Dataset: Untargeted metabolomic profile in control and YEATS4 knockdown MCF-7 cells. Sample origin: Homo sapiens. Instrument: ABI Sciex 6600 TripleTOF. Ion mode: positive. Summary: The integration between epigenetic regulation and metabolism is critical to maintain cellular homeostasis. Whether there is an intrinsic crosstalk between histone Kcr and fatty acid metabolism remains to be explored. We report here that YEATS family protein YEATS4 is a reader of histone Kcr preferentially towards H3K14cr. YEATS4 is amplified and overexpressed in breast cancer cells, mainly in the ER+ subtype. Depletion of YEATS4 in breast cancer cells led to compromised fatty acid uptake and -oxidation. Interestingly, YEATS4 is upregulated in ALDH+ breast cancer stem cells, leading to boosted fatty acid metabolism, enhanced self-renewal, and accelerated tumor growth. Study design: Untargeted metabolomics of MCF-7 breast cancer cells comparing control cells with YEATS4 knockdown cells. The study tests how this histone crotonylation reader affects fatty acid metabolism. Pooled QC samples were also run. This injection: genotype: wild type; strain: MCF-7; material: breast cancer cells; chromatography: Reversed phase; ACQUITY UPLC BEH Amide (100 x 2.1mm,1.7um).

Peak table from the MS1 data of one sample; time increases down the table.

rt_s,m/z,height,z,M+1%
236,218.100,2.3e3,-,-
236,262.085,2.1e3,-,-
236,165.588,2.0e3,-,-
236,558.248,1.7e3,-,-
236,250.084,1.6e3,-,-
236,815.274,1.5e3,-,-
236,403.087,1.5e3,-,-
236,799.246,1.4e3,-,-
236,389.096,1.3e3,-,-
237,243.053,1.2e4,-,-
237,303.076,9.5e3,1,24
237,294.077,3.5e3,-,-
237,210.057,2.7e3,-,-
237,325.060,2.5e3,-,-
237,142.068,2.5e3,-,-
237,222.051,2.4e3,-,-
237,316.060,2.2e3,-,-
237,401.047,2.1e3,-,-
237,284.079,2.1e3,-,-
237,506.112,1.8e3,-,-
237,425.081,1.6e3,-,-
237,451.123,1.6e3,-,-
237,837.257,1.6e3,-,-
238,362.036,1.1e4,1,18
238,330.135,9.7e3,-,-
238,85.030,9.4e3,-,-
238,435.196,2.6e3,-,-
238,314.157,2.6e3,-,-
238,473.116,1.5e3,-,-
238,208.032,1.3e3,-,-
238,184.087,1.3e3,-,-
238,195.068,9.5e3,-,-
238,320.023,3.1e3,-,-
238,249.089,2.1e3,-,-
238,444.047,1.7e3,-,-
238,74.063,1.2e3,-,-
238,462.166,1.2e3,-,-
239,286.047,7.6e3,-,-
239,395.128,3.1e3,-,-
239,346.062,2.5e3,-,-
239,280.173,2.0e3,-,-
239,260.967,1.7e3,-,-
239,262.990,1.6e3,-,-
239,493.100,1.6e3,-,-
239,412.143,1.6e3,-,-
239,758.253,1.3e3,-,-
240,214.960,4.1e3,-,-
240,338.982,3.4e3,-,-
240,192.095,2.6e3,-,-
240,198.983,1.9e3,-,-
240,429.005,1.2e3,-,-
240,240.995,6.3e3,-,-
240,371.332,2.5e3,1,25
240,274.984,1.9e3,-,-
240,368.995,1.9e3,-,-
240,298.002,1.6e3,-,-
240,611.210,1.5e3,-,-
240,496.977,1.3e3,-,-
241,170.018,1.1e4,-,-
241,136.066,7.3e3,-,-
241,252.181,3.7e3,-,-
241,83.000,2.7e3,-,-
241,538.183,1.5e3,-,-
241,268.114,1.6e3,-,-
241,155.050,1.2e3,-,-
242,238.102,1.8e3,-,-
242,276.059,1.7e3,-,-
243,319.166,1.2e4,-,-
243,361.178,8.5e3,-,-
243,342.182,6.1e3,-,-
243,432.255,5.5e3,-,-
243,416.276,5.4e3,1,34
243,385.679,5.4e3,-,-
243,504.188,5.0e3,1,26
243,104.110,4.9e3,-,-
243,293.166,4.5e3,2,38
243,377.690,3.3e3,-,-
243,462.215,3.0e3,2,62
243,252.598,2.9e3,-,-
243,244.611,2.8e3,-,-
243,318.148,2.7e3,2,39
243,228.099,2.5e3,-,-
243,487.194,2.0e3,2,45
243,488.212,1.6e3,-,-
243,286.178,1.6e3,-,-
243,394.683,1.5e3,-,-
243,110.074,1.4e3,-,-
243,312.641,1.4e3,-,-
243,451.228,1.3e3,-,-
243,479.210,1.3e3,-,-
243,271.142,1.2e3,-,-
244,214.100,9.8e3,1,19
244,320.129,8.7e3,2,29
244,260.063,7.9e3,-,-
244,222.105,6.2e3,-,-
244,345.201,5.6e3,1,25
244,589.195,5.2e3,1,21
244,175.124,4.5e3,-,-
244,302.666,4.4e3,-,-
244,301.657,4.4e3,-,-
244,473.222,4.3e3,-,-
244,174.044,3.5e3,-,-
244,237.114,3.4e3,-,-
244,623.289,2.7e3,-,-
244,305.148,2.5e3,-,-
244,321.639,2.4e3,-,-
244,454.226,2.4e3,-,-
244,770.352,2.3e3,1,38
244,426.044,2.2e3,-,-
244,383.149,2.2e3,-,-
244,470.704,2.1e3,-,-
244,130.101,2.1e3,-,-
244,471.715,2.1e3,-,-
244,186.082,2.1e3,-,-
244,402.671,2.0e3,-,-
244,359.198,1.9e3,-,-
244,514.249,1.9e3,1,40
244,387.190,1.8e3,-,-
244,348.065,1.7e3,-,-
244,369.102,1.6e3,-,-
244,195.104,1.5e3,-,-
244,463.725,1.5e3,-,-
244,168.072,1.5e3,-,-
244,227.616,1.4e3,-,-
244,326.156,1.4e3,-,-
244,338.161,1.4e3,-,-
244,530.229,1.3e3,-,-
244,294.675,1.3e3,-,-
244,364.197,1.3e3,-,-
244,341.149,1.3e3,-,-
244,455.227,1.2e3,-,-
244,699.275,1.2e3,1,46
245,399.128,7.2e3,1,20
245,357.121,2.6e3,-,-
245,229.094,2.1e3,-,-
245,138.060,2.0e3,-,-
245,382.082,1.6e3,-,-
245,552.209,1.3e3,1,32
245,70.067,1.8e3,-,-
245,402.146,1.6e3,-,-
245,284.591,1.3e3,-,-
245,253.064,1.2e3,-,-
245,297.165,1.2e3,-,-
247,286.987,1.6e3,-,-
248,214.963,3.5e3,-,-
248,139.102,2.8e3,-,-
248,159.117,1.3e4,-,-
248,245.068,2.0e3,-,-
248,72.083,1.4e3,-,-
248,369.125,1.3e3,-,-
249,219.142,3.8e3,-,-
249,354.179,1.9e3,1,21
250,136.066,7.9e3,1,7
250,204.041,4.2e3,-,-
250,246.103,1.4e3,-,-
250,275.121,1.4e3,-,-
251,229.163,3.8e3,-,-
251,495.257,1.6e3,-,-
251,214.961,4.5e3,1,5
251,338.980,3.1e3,1,10
251,414.969,2.7e3,-,-
251,362.036,2.3e3,1,18
251,317.113,1.5e3,-,-
251,260.966,1.2e3,-,-
254,243.193,1.1e4,1,16
254,270.212,4.6e3,-,-
254,366.706,2.6e3,-,-
254,552.209,1.6e3,-,-
254,312.640,1.6e3,-,-
254,350.125,1.3e3,-,-
254,488.211,1.3e3,-,-
254,284.592,1.2e3,-,-
255,170.054,1.3e4,-,-
255,69.071,1.3e4,-,-
255,235.605,1.2e4,-,-
255,214.100,1.2e4,1,24
255,319.167,1.1e4,-,-
255,323.137,1.0e4,1,11
255,361.179,9.7e3,1,14
255,399.126,8.8e3,1,22
255,320.130,7.9e3,2,38
255,432.254,6.4e3,-,-
255,285.176,6.3e3,1,32
255,416.275,6.2e3,1,42
255,345.200,5.8e3,1,23
255,342.183,5.6e3,1,25
255,301.657,5.1e3,1,13
255,385.681,4.9e3,2,51
255,244.610,3.7e3,-,-
255,504.189,3.6e3,-,-
255,293.167,3.5e3,2,38
255,377.690,3.5e3,2,61
255,305.149,3.1e3,-,-
255,207.214,3.0e3,-,-
255,770.355,3.0e3,1,44
255,247.209,2.9e3,-,-
255,229.093,2.9e3,-,-
255,228.098,2.6e3,-,-
255,359.198,2.4e3,-,-
255,514.250,2.3e3,-,-
255,470.704,2.3e3,-,-
255,234.071,2.3e3,-,-
255,585.327,2.3e3,1,57
255,402.671,1.9e3,-,-
255,462.719,1.8e3,-,-
255,699.277,1.8e3,-,-
255,601.304,1.8e3,-,-
255,195.104,1.7e3,-,-
255,341.145,1.6e3,-,-
255,530.228,1.4e3,-,-
255,176.071,1.4e3,-,-
255,515.248,1.4e3,-,-
255,271.142,1.2e3,-,-
255,307.158,1.2e3,-,-
255,148.118,2.8e3,-,-
255,383.146,1.9e3,-,-
255,454.222,1.7e3,-,-
256,389.174,7.0e3,1,23
256,558.223,5.2e3,1,26
256,216.062,4.6e3,-,-
256,60.082,4.2e3,-,-
256,373.195,3.7e3,-,-
256,235.174,3.2e3,-,-
256,364.141,2.8e3,2,39
256,542.245,2.0e3,-,-
256,592.207,1.6e3,-,-
256,356.150,1.5e3,-,-
256,184.103,6.6e3,-,-
256,477.198,5.2e3,-,-
256,103.798,5.2e3,-,-
256,257.157,4.2e3,-,-
256,90.058,2.2e3,-,-
256,487.147,2.2e3,-,-
256,236.083,1.9e3,-,-
256,299.103,1.6e3,-,-
256,276.086,1.5e3,-,-
256,427.123,1.3e3,-,-
257,252.061,1.0e4,-,-
257,416.068,1.2e3,-,-
258,159.001,6.2e3,-,-
258,180.985,3.6e3,-,-
258,205.093,3.0e3,-,-
258,148.120,2.7e3,-,-
258,329.052,1.8e3,-,-
258,244.026,1.5e3,-,-
258,226.102,1.4e3,-,-
258,270.060,1.3e3,-,-
258,189.142,2.6e3,-,-
258,410.054,2.5e3,-,-
258,481.137,1.3e3,-,-
259,286.039,4.2e3,-,-
259,274.983,2.7e3,-,-
259,141.044,2.4e3,-,-
259,249.051,1.6e3,-,-
259,346.060,1.6e3,-,-
259,470.066,1.6e3,-,-
260,316.121,1.2e4,-,-
260,298.002,2.0e3,-,-
260,433.113,1.9e3,1,25
260,178.092,1.5e3,-,-
260,557.123,1.2e3,-,-
260,255.990,1.2e3,-,-
260,300.142,4.5e3,-,-
260,312.072,4.3e3,-,-
260,167.095,3.6e3,-,-
260,315.183,3.0e3,-,-
260,241.998,2.7e3,-,-
260,198.983,2.5e3,-,-
260,362.036,2.2e3,1,36
260,474.114,1.9e3,-,-
260,256.104,1.8e3,-,-
260,287.100,1.8e3,-,-
260,471.073,1.7e3,-,-
260,372.958,1.5e3,-,-
260,253.064,1.5e3,-,-
261,144.107,1.1e4,-,-
261,217.483,7.2e3,-,-
261,125.029,4.2e3,-,-
261,100.938,2.8e3,-,-
261,282.024,2.5e3,-,-
261,260.967,2.5e3,-,-
261,74.061,2.0e3,-,-
261,447.363,1.3e3,-,-
261,388.074,1.3e3,-,-
262,270.017,7.7e3,-,-
262,506.120,4.8e3,-,-
262,254.041,4.4e3,-,-
262,253.561,3.5e3,-,-
262,241.995,2.7e3,-,-
262,61.012,2.6e3,-,-
262,375.080,2.6e3,-,-
262,239.112,2.0e3,-,-
262,184.087,1.9e3,-,-
262,490.139,1.7e3,-,-
262,165.056,1.5e3,-,-
262,451.070,1.4e3,-,-
262,364.022,1.4e3,-,-
262,116.989,1.4e3,-,-
262,162.082,1.4e3,-,-
262,522.148,1.4e3,-,-
262,517.046,1.4e3,-,-
262,353.097,7.7e3,1,19
262,524.074,6.0e3,-,-
262,341.096,6.0e3,-,-
262,435.039,5.3e3,-,-
262,102.058,5.1e3,-,-
262,359.052,4.8e3,-,-
262,321.089,4.4e3,-,-
262,330.029,3.8e3,-,-
262,506.113,3.8e3,-,-
262,246.054,3.4e3,-,-
262,507.118,3.0e3,-,-
262,206.022,2.9e3,-,-
262,106.051,2.6e3,-,-
262,303.131,2.5e3,-,-
262,262.542,2.4e3,-,-
262,504.003,2.2e3,-,-
262,356.048,2.1e3,-,-
262,428.013,2.1e3,-,-
262,242.993,1.9e3,-,-
262,111.007,1.9e3,-,-
262,143.059,1.7e3,-,-
262,293.569,1.6e3,-,-
262,192.005,1.5e3,-,-
262,402.108,1.4e3,-,-
262,401.110,1.3e3,-,-
262,566.140,1.2e3,-,-
263,232.057,9.0e3,-,-
263,417.083,5.5e3,1,30
263,148.047,4.2e3,-,-
263,303.996,3.8e3,-,-
263,201.166,2.3e3,-,-
263,499.090,1.7e3,-,-
263,393.030,1.5e3,-,-
263,288.018,1.4e3,-,-
263,261.981,1.3e3,-,-
263,157.022,7.7e3,-,-
263,83.000,3.9e3,-,-
263,532.312,2.4e3,-,-
263,98.074,1.2e3,-,-
264,244.583,1.8e3,-,-
265,274.149,2.7e3,-,-
265,260.171,1.5e3,-,-
265,282.130,2.7e3,-,-
265,221.147,1.4e3,-,-
265,262.991,1.2e3,-,-
266,240.996,1.1e4,-,-
266,122.084,2.6e3,-,-
266,99.981,2.4e3,-,-
266,329.053,1.5e3,-,-
267,398.991,2.6e3,-,-
267,323.137,1.6e3,-,-
267,323.003,1.6e3,1,27
268,414.970,6.5e3,1,14
268,146.086,4.3e3,-,-
268,246.142,2.9e3,-,-
268,486.046,2.2e3,1,21
268,168.069,1.2e3,-,-
269,214.961,7.4e3,-,-
269,338.981,5.8e3,-,-
269,180.984,3.9e3,-,-
269,162.081,3.5e3,-,-
269,87.102,3.2e3,-,-
269,410.057,2.7e3,-,-
269,202.051,2.2e3,-,-
269,130.053,1.7e3,-,-
269,336.122,1.6e3,-,-
269,116.074,1.4e3,-,-
269,180.082,6.5e3,-,-
269,138.070,5.3e3,-,-
269,139.054,4.4e3,-,-
269,220.126,1.9e3,-,-
269,172.949,1.9e3,-,-
269,372.958,1.5e3,-,-
271,215.146,8.0e3,-,-
271,228.076,1.6e3,-,-
271,274.174,1.4e3,-,-
271,245.067,1.3e3,-,-
272,136.066,5.7e3,-,-
272,155.086,1.9e3,-,-
272,269.122,1.2e3,-,-
274,123.059,6.7e3,-,-
274,141.070,5.7e3,-,-
274,183.049,5.6e3,-,-
275,321.969,3.0e3,-,-
275,245.981,2.8e3,-,-
276,398.044,1.0e4,-,-
276,789.075,8.8e3,1,27
276,664.053,6.3e3,-,-
276,914.096,5.8e3,1,37
276,273.015,5.6e3,-,-
276,388.048,4.3e3,-,-
276,189.024,3.9e3,1,21
276,222.017,2.5e3,-,-
276,656.071,2.3e3,-,-
276,1143.215,1.3e4,-,-
276,582.570,1.2e4,1,53
276,205.002,1.2e4,1,9
276,1018.195,1.1e4,-,-
276,395.542,7.9e3,-,-
